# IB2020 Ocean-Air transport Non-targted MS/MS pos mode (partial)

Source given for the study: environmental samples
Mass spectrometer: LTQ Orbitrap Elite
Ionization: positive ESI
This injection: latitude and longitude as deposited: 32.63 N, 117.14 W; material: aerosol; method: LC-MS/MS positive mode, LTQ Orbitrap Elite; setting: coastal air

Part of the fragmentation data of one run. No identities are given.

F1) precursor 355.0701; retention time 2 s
[91.057,100]|[285.009,76]
[355.069,74]|[303.020,49]
[268.977,34]|[286.988,24]
[114.073,7]|[304.999,7]
[73.047,6]|[339.039,5]
[109.068,4]

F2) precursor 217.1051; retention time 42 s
[217.104,100]|[193.889,27]
[199.075,5]|[211.900,4]
[171.080,3]|[175.075,2]
[175.878,2]|[147.080,2]
[157.064,2]|[134.852,2]
[189.091,2]|[189.054,1]
[189.126,1]|[199.148,1]
[199.111,1]|[163.039,1]
[161.096,1]|[159.116,1]
[175.111,1]|[171.116,1]
[105.033,1]|[173.131,1]
[133.064,1]

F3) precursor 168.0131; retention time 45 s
[144.997,100]|[130.981,14]
[168.013,7]

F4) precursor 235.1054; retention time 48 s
[235.107,100]|[151.038,50]
[111.053,16]|[217.158,4]
[217.121,4]|[159.116,3]
[131.974,3]|[175.147,3]
[175.075,3]|[175.111,3]
[217.085,3]|[189.091,3]
[161.132,2]|[113.964,2]
[189.126,2]|[147.117,2]
[207.101,2]|[193.086,2]
[171.117,2]|[131.086,2]
[199.148,2]

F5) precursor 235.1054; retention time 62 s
[235.106,100]|[151.038,45]
[111.053,15]|[217.158,4]
[207.052,3]|[217.120,2]
[199.148,2]|[189.091,2]
[179.106,2]|[189.163,2]
[217.013,2]|[217.086,2]
[175.112,2]|[161.059,2]
[147.116,1]|[161.095,1]

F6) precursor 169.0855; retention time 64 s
[169.085,100]|[141.054,25]
[151.075,24]|[109.064,15]
[123.080,15]|[151.039,12]
[127.075,9]|[123.043,8]
[109.028,8]|[111.044,7]
[127.038,6]|[141.092,6]
[95.085,6]|[145.997,5]
[125.059,5]|[70.065,4]
[81.070,4]|[99.043,4]
[95.048,4]|[105.069,3]
[56.965,3]|[151.111,3]
[151.085,3]|[85.028,3]
[161.011,3]|[113.059,2]
[123.116,2]|[141.101,2]
[81.033,2]|[139.038,2]
[89.877,2]|[137.022,1]
[107.085,1]|[138.009,1]
[98.029,1]

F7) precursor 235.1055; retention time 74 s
[235.106,100]|[151.038,46]
[111.053,16]|[217.157,4]
[217.122,2]|[189.126,2]
[217.085,2]|[175.111,2]
[193.122,2]|[159.116,2]
[189.090,2]|[193.085,2]
[147.116,2]|[217.012,2]
[161.095,2]|[189.054,2]
[175.074,2]|[175.148,1]

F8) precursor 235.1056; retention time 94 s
[235.106,100]|[151.039,46]
[111.053,16]|[217.013,4]
[217.120,3]|[217.158,3]
[217.086,2]|[189.127,2]
[189.091,2]|[199.148,2]
[179.106,2]|[175.148,2]
[189.055,2]|[175.074,1]

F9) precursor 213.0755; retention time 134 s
[213.073,100]|[167.070,45]
[153.054,36]|[195.065,30]
[149.059,13]|[139.075,10]
[177.054,8]|[125.059,8]
[195.100,7]|[153.102,7]
[167.033,6]|[109.064,6]
[111.043,6]|[191.022,6]
[135.043,6]|[181.049,6]
[151.074,6]|[171.064,5]
[99.043,5]|[185.095,5]
[121.064,5]|[83.049,5]
[153.090,5]|[95.085,4]
[111.079,4]|[185.059,4]
[177.089,4]|[137.083,4]
[123.079,4]|[185.081,3]
[195.114,3]|[168.101,3]
[85.028,3]|[127.000,3]
[93.069,3]|[157.100,3]

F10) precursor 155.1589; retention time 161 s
[155.159,100]|[121.098,78]
[92.060,29]|[91.054,17]

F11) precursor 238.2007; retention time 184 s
[220.132,100]|[220.169,48]
[220.095,44]|[220.058,25]
[192.064,23]|[206.118,18]
[178.087,16]|[206.082,15]
[152.071,13]|[196.098,12]
[206.155,11]|[206.044,11]
[192.102,11]|[138.128,10]
[210.113,10]|[127.051,8]
[164.070,7]|[165.092,6]
[202.158,6]|[192.137,6]
[93.087,6]|[179.107,6]
[136.945,6]|[180.101,6]
[169.055,5]|[210.906,5]
[66.988,5]

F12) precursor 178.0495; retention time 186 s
[178.049,100]|[160.075,2]
[119.086,1]|[150.091,1]
[150.055,1]

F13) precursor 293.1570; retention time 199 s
[293.157,100]|[171.120,88]
[275.147,5]|[172.124,5]
[105.033,3]

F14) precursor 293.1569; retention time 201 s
[293.157,100]|[171.120,87]
[275.146,5]|[172.124,4]
[105.033,4]

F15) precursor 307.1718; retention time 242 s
[185.136,100]|[307.173,82]
[186.139,7]

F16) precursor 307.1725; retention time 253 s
[185.136,100]|[307.173,79]
[186.139,7]

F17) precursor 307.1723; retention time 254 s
[185.136,100]|[307.173,79]
[186.139,8]

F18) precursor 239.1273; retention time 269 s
[239.125,100]|[221.117,54]
[203.106,18]|[193.122,16]
[179.106,16]|[175.111,10]
[193.086,8]|[161.096,8]
[179.070,7]|[221.081,7]
[165.090,6]|[221.153,5]
[181.085,5]|[151.075,4]
[133.103,4]|[123.082,4]
[211.077,4]|[137.059,4]
[151.112,4]|[125.061,3]
[137.096,3]|[197.117,3]
[167.070,3]|[197.082,3]
[139.075,3]|[207.101,3]
[135.080,3]|[139.039,3]
[147.119,3]|[147.082,2]
[113.062,2]|[109.067,2]
[165.056,2]|[163.075,2]
[211.111,2]|[157.102,2]

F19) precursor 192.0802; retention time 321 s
[192.080,100]|[169.064,34]
[160.075,6]|[164.079,2]
[174.100,2]|[146.104,1]
[174.090,1]|[146.060,1]

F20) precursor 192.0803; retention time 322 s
[192.077,100]|[169.064,28]
[164.078,3]|[136.038,2]
[160.075,2]

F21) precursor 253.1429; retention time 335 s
[253.140,100]|[235.132,60]
[207.137,36]|[217.122,29]
[189.127,19]|[211.096,15]
[193.122,15]|[151.075,14]
[193.086,13]|[235.166,13]
[207.101,10]|[175.111,10]
[235.098,10]|[165.091,9]
[195.101,7]|[99.044,7]
[123.080,7]|[179.106,7]
[137.059,6]|[139.076,6]
[125.059,6]|[151.111,6]
[133.101,6]|[149.096,6]
[97.064,6]|[171.116,5]
[147.116,5]|[121.101,5]
[161.133,5]|[111.044,5]
[225.092,5]|[111.080,5]
[199.112,5]|[161.096,5]
[137.096,5]|[153.091,5]

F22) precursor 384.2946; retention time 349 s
[321.166,100]|[209.078,59]
[165.051,58]|[193.083,49]
[352.144,40]|[179.067,39]
[280.153,39]|[345.928,37]
[124.952,37]|[223.998,36]
[321.132,36]|[265.104,33]
[146.899,32]|[240.785,30]
[77.913,30]|[56.943,29]

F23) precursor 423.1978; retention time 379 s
[423.194,100]|[363.174,6]
[391.169,5]|[209.078,5]
[251.089,5]|[223.094,5]
[405.183,5]|[265.104,4]
[193.083,4]|[391.211,4]
[277.140,4]|[249.108,4]
[237.108,4]|[319.149,4]
[235.093,3]|[281.098,3]
[263.123,3]|[307.112,3]
[239.088,3]|[305.170,3]
[377.191,3]|[267.119,3]
[225.072,3]|[195.062,3]
[347.178,3]|[305.135,3]
[405.223,3]|[293.135,3]
[363.140,3]|[307.151,3]
[251.124,3]|[253.103,3]
[309.127,3]|[379.168,3]
[291.153,2]|[379.207,2]

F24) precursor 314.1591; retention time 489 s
[254.162,100]|[212.151,72]
[186.099,39]|[296.166,35]
[268.131,24]|[250.859,24]
[210.135,19]|[149.991,17]
[145.843,17]|[211.867,17]
[236.150,17]|[250.735,16]
[277.078,16]|[72.928,15]
[149.931,15]|[134.058,15]
[150.984,15]|[57.029,14]
[211.148,14]

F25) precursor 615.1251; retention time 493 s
[319.057,100]|[100.075,6]

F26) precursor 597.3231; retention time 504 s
[597.331,100]|[409.219,34]
[437.211,12]|[211.095,11]
[337.162,8]|[153.090,8]
[165.090,7]|[321.166,7]
[107.085,6]|[227.126,5]
[185.082,5]|[251.123,5]
[349.201,5]|[183.100,5]
[362.407,5]|[395.204,5]
[74.007,5]|[237.108,5]
[83.875,5]|[231.137,5]
[149.098,5]|[78.997,4]
[69.936,4]|[313.224,4]
[217.121,4]|[60.975,4]
[132.944,4]

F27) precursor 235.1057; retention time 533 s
[235.106,100]|[151.039,49]
[111.053,20]|[152.042,2]

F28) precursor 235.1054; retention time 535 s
[235.106,100]|[151.039,47]
[111.053,18]|[152.042,2]

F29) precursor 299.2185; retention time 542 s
[299.222,100]|[281.154,6]
[281.190,5]|[215.107,5]
[253.195,5]|[95.085,4]
[257.153,3]|[253.158,3]
[81.069,3]|[239.141,3]
[214.104,3]|[109.100,3]
[281.226,2]|[243.137,2]
[199.111,2]|[229.121,2]
[145.100,2]|[281.116,2]
[257.117,2]|[271.168,2]
[85.064,2]|[239.179,2]
[119.085,2]|[271.096,2]
[157.100,2]|[133.100,2]
[121.101,2]|[187.111,2]
[100.075,2]|[83.085,2]
[171.116,2]|[271.131,2]
[189.126,2]|[271.206,2]
[123.116,2]|[159.116,2]

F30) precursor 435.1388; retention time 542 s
[412.123,100]|[430.134,73]
[407.117,59]|[389.106,17]
[394.110,10]|[435.134,9]
[375.249,8]|[243.048,7]
[109.101,6]|[257.064,6]
[263.162,6]|[377.268,5]
[112.112,5]|[235.132,5]
[121.101,4]|[140.037,4]
[161.132,4]|[81.070,4]
[145.101,4]|[95.086,4]
[123.117,4]|[98.984,4]
[119.086,4]|[135.117,3]
[277.178,3]|[305.173,3]
[179.107,3]|[233.116,3]
[125.096,3]|[153.091,3]
[151.076,3]|[107.086,3]
[275.200,3]|[375.213,3]
[193.084,3]|[151.112,3]

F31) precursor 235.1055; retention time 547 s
[235.106,100]|[151.039,43]
[111.053,16]|[217.158,3]
[217.195,2]|[189.164,2]
[175.148,2]|[217.122,2]

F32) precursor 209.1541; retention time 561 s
[209.153,100]|[191.142,2]
[149.096,1]|[191.106,1]
[135.080,1]|[149.132,1]
[181.101,1]|[163.111,1]
[139.111,1]|[153.091,1]
[121.101,1]|[135.117,1]
[95.085,1]|[100.112,1]
[111.080,1]|[167.106,1]
[191.178,1]|[151.111,1]
[125.096,1]|[109.101,1]
[107.085,1]|[173.131,1]
[194.108,1]|[163.148,1]
[153.127,1]|[167.085,1]
[81.069,1]

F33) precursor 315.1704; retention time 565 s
[315.168,100]|[170.085,65]
[154.108,34]|[187.111,10]
[153.102,3]|[186.164,3]
[269.189,3]|[114.961,3]
[297.333,2]|[297.183,2]
[181.086,2]

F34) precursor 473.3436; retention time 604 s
[473.343,100]|[473.286,13]

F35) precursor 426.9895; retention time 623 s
[426.990,100]|[315.119,9]
[301.140,6]|[167.104,5]
[189.015,3]|[247.148,2]
[328.064,2]|[276.033,2]
[384.944,1]|[411.967,1]
[250.135,1]|[331.051,1]
[317.035,1]|[346.074,1]
[303.020,1]|[69.070,1]
[248.151,1]|[171.005,1]
[316.123,1]|[370.928,1]
[329.066,1]|[302.143,1]
[313.040,1]|[265.158,1]

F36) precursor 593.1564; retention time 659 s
[284.284,100]|[129.147,72]
[571.039,71]|[532.507,71]
[150.827,71]|[213.124,69]
[109.100,69]|[441.827,68]
[104.132,63]|[175.846,60]
[135.086,60]|[120.910,55]

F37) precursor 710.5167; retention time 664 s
[553.333,100]|[497.270,82]
[496.268,71]|[552.329,54]
[609.397,45]|[495.260,16]
[608.388,10]|[607.369,7]
[199.132,7]|[141.112,5]
[700.864,5]|[67.032,5]
[665.448,5]|[227.199,5]
[283.072,5]|[283.319,5]
[442.361,5]|[611.443,4]
[123.116,4]|[203.810,4]
[89.059,4]|[218.768,4]
[196.018,4]|[123.877,4]
[117.052,4]|[310.802,4]
[665.043,4]|[138.933,4]
[66.025,4]|[68.904,4]
[110.000,4]|[105.880,4]
[123.855,3]

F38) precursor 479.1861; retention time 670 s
[474.181,100]|[274.122,51]
[260.107,42]|[451.165,40]
[456.170,26]|[261.114,26]
[316.169,21]|[275.130,21]
[191.036,18]|[288.138,16]
[479.189,15]|[246.091,13]
[355.087,9]|[438.157,9]
[395.117,8]|[339.055,8]
[286.988,8]|[301.003,7]
[315.163,7]|[469.177,7]
[273.115,7]|[297.008,6]
[287.130,6]|[219.067,6]
[282.992,6]|[353.071,6]
[247.100,5]|[327.056,5]
[367.084,5]|[311.023,5]
[217.052,5]|[341.070,5]
[315.018,5]|[259.098,4]
[207.031,4]|[109.101,4]

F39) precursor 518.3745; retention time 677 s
[518.368,100]|[361.192,12]
[417.251,8]|[362.008,3]
[223.981,3]|[201.161,3]
[249.041,3]|[341.146,3]
[274.723,3]|[427.774,3]
[193.817,3]|[176.221,3]
[68.094,3]|[272.156,3]
[57.045,3]

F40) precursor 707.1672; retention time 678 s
[707.167,100]|[423.197,11]
[533.379,11]|[519.362,9]
[211.094,6]|[197.078,5]
[407.814,4]|[255.210,3]
[60.028,3]|[115.907,3]
[194.034,3]|[172.013,3]
[74.097,3]|[71.877,3]
[130.105,3]|[322.654,3]
[447.752,3]|[440.486,3]
[181.083,3]|[313.761,3]
[196.020,3]|[120.035,3]
[58.079,3]
